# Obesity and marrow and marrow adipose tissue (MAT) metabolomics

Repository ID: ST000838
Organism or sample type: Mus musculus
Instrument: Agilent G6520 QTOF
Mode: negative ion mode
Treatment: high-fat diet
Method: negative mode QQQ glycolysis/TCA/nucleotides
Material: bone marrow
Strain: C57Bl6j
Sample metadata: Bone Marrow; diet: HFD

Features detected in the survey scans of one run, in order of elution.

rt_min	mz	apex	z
5.05	775.061	1.7e3	-
5.06	809.022	1.7e3	-
5.06	525.031	1.6e3	-
5.06	1146.115	1.3e3	1
5.10	1043.079	2.2e3	-
5.10	393.096	1.6e3	-
5.15	1065.060	2.6e3	-
5.15	648.049	2.5e3	-
5.15	115.075	1.6e3	-
5.18	940.046	5.4e3	1
5.20	119.051	2.1e3	-
5.20	831.004	1.3e3	-
5.25	547.013	1.7e3	-
5.26	962.029	5.4e3	1
5.26	840.011	2.0e3	-
5.26	265.049	1.8e3	-
5.28	1087.042	3.3e3	1
5.28	580.975	2.3e3	-
5.28	1111.023	1.7e3	-
5.28	963.026	1.6e3	-
5.30	421.002	1.5e3	-
5.30	727.973	1.3e3	-
5.31	819.026	1.5e3	-
5.31	329.236	1.3e3	-
5.35	1109.026	3.9e3	-
5.35	841.007	1.5e3	-
5.35	715.992	1.4e3	-
5.36	327.065	1.2e3	-
5.40	164.000	5.2e3	-
5.40	1131.008	4.7e3	1
5.40	292.988	3.1e3	-
5.40	546.017	2.5e3	-
5.40	568.996	2.0e3	-
5.40	119.048	1.4e3	-
5.40	1008.993	1.3e3	-
5.41	127.050	1.4e3	-
5.43	1006.993	3.4e3	-
5.43	567.999	2.4e3	-
5.43	145.991	1.4e3	-
5.45	1007.989	5.6e3	-
5.45	1133.005	2.3e3	-
5.45	275.003	1.9e3	-
5.45	292.061	1.5e3	-
5.51	310.998	3.0e3	-
5.51	714.996	2.2e3	-
5.53	434.929	1.7e3	-
5.54	457.995	2.5e3	-
5.54	353.008	1.4e3	-
5.54	517.950	1.3e3	-
5.54	1066.950	1.3e3	-
5.58	1121.908	3.1e3	1
5.58	376.970	1.8e3	-
5.59	1063.950	5.1e3	1
5.59	920.947	1.9e3	-
5.59	221.959	1.7e3	-
5.61	770.959	3.1e3	-
5.61	773.951	2.1e3	-
5.61	228.053	1.3e3	-
5.63	976.909	5.9e3	-
5.63	59.014	3.6e3	-
5.63	573.913	1.8e3	-
5.64	368.957	3.6e3	-
5.64	1065.948	3.6e3	-
5.64	331.964	1.3e3	-
5.66	917.956	2.3e3	-
5.66	919.952	1.7e3	-
5.66	311.980	1.2e3	-
5.68	515.954	2.3e3	-
5.68	287.932	2.1e3	-
5.68	370.953	1.8e3	-
5.69	831.909	3.3e3	-
5.69	1036.865	2.8e3	-
5.69	1179.865	2.1e3	1
5.69	977.912	1.8e3	-
5.69	288.013	1.3e3	-
5.71	974.911	6.1e3	-
5.71	1034.867	5.0e3	-
5.71	274.006	3.3e3	-
5.71	683.916	2.0e3	-
5.71	106.981	1.9e3	-
5.71	772.956	1.9e3	-
5.74	479.956	2.6e3	-
5.76	623.960	3.7e3	-
5.76	426.916	3.3e3	-
5.76	681.918	2.7e3	-
5.76	203.948	1.8e3	-
5.76	575.909	1.7e3	-
5.76	1125.904	1.4e3	-
5.76	492.890	1.3e3	-
5.78	886.872	1.5e3	-
5.78	975.912	1.5e3	-
5.79	978.906	2.3e3	-
5.79	369.940	1.2e3	-
5.79	156.028	1.2e3	-
5.81	1183.860	1.5e3	-
5.81	631.872	1.3e3	-
5.83	534.922	2.8e3	-
5.83	888.871	1.9e3	-
5.83	946.828	1.3e3	-
5.83	410.968	1.3e3	-
5.84	684.912	4.5e3	-
5.84	1181.863	2.8e3	-
5.84	1090.827	2.4e3	-
5.84	739.876	1.8e3	-
5.86	889.867	4.0e3	-
5.86	1035.868	1.4e3	-
5.88	947.826	4.3e3	-
5.88	476.963	4.2e3	-
5.88	478.960	2.2e3	-
5.88	184.966	2.2e3	-
5.88	1007.781	1.9e3	-
5.89	486.872	2.1e3	-
5.89	403.849	1.3e3	-
5.89	550.847	1.3e3	-
5.91	742.870	5.8e3	1
5.91	1032.870	4.0e3	-
5.91	1092.824	3.9e3	-
5.91	1150.779	2.9e3	-
5.91	1152.778	2.5e3	-
5.91	345.891	1.6e3	-
5.91	1154.778	1.4e3	-
5.93	799.832	1.7e3	-
5.93	633.869	1.5e3	-
5.93	597.873	1.4e3	-
5.93	221.022	1.4e3	-
5.93	263.972	1.3e3	-
5.94	428.913	2.3e3	-
5.94	626.953	2.3e3	-
5.94	292.989	1.7e3	-
5.94	332.959	1.6e3	-
5.94	288.013	1.3e3	-
5.96	741.874	1.9e3	-
5.96	445.888	1.6e3	-
5.98	945.829	6.4e3	-
5.98	537.914	5.2e3	-
5.98	1001.788	2.8e3	-
5.98	1094.823	2.7e3	-
5.98	250.023	2.0e3	-
5.98	889.664	1.3e3	-
5.99	1005.784	4.2e3	1
5.99	943.832	4.2e3	1
5.99	329.966	2.7e3	-
5.99	387.930	2.0e3	-
5.99	592.879	1.7e3	-
5.99	278.044	1.4e3	-
6.01	1003.786	5.1e3	-
6.01	802.826	2.1e3	-
6.01	1059.745	1.9e3	-
6.01	1148.782	1.5e3	-
6.03	655.830	2.4e3	-
6.03	949.823	1.8e3	-
6.03	1120.702	1.4e3	-
6.03	321.929	1.3e3	-
6.04	650.836	1.5e3	-
6.04	744.869	1.5e3	-
6.06	546.827	1.4e3	-
6.08	707.796	6.1e3	-
6.08	1063.742	3.6e3	-
6.08	544.830	2.3e3	-
6.09	542.834	1.8e3	-
6.09	279.917	1.4e3	-
6.09	361.921	1.3e3	-
6.09	347.889	1.2e3	-
6.11	858.788	6.0e3	1
6.11	800.829	5.7e3	-
6.11	185.961	3.0e3	-
6.11	976.701	2.9e3	-
6.11	387.926	2.3e3	-
6.11	1065.739	1.9e3	-
6.13	912.750	3.0e3	-
6.13	536.919	2.2e3	-
6.13	1180.646	1.3e3	-
6.13	975.704	1.2e3	-
6.14	390.917	4.6e3	-
6.14	918.743	2.9e3	-
6.14	484.875	2.0e3	-
6.14	389.922	2.0e3	-
6.14	1149.607	1.8e3	-
6.14	604.786	1.4e3	-
6.14	1036.658	1.3e3	-
6.16	916.743	5.1e3	-
6.16	972.708	4.1e3	1
6.16	1061.745	4.0e3	-
6.16	713.788	3.3e3	-
6.16	1119.701	2.4e3	-
6.16	1181.656	2.0e3	-
6.16	1177.656	1.9e3	-
6.16	1031.665	1.4e3	-
6.16	505.838	1.4e3	-
6.16	1002.669	1.3e3	-
6.17	854.794	4.3e3	-
6.17	771.746	4.0e3	-
6.17	1034.661	3.0e3	-
6.17	1121.681	2.9e3	-
6.17	1136.130	1.3e3	-
6.19	914.746	5.6e3	-
6.19	190.055	5.6e3	-
6.19	765.755	4.1e3	-
6.19	563.797	1.3e3	-
6.21	1032.663	3.7e3	-
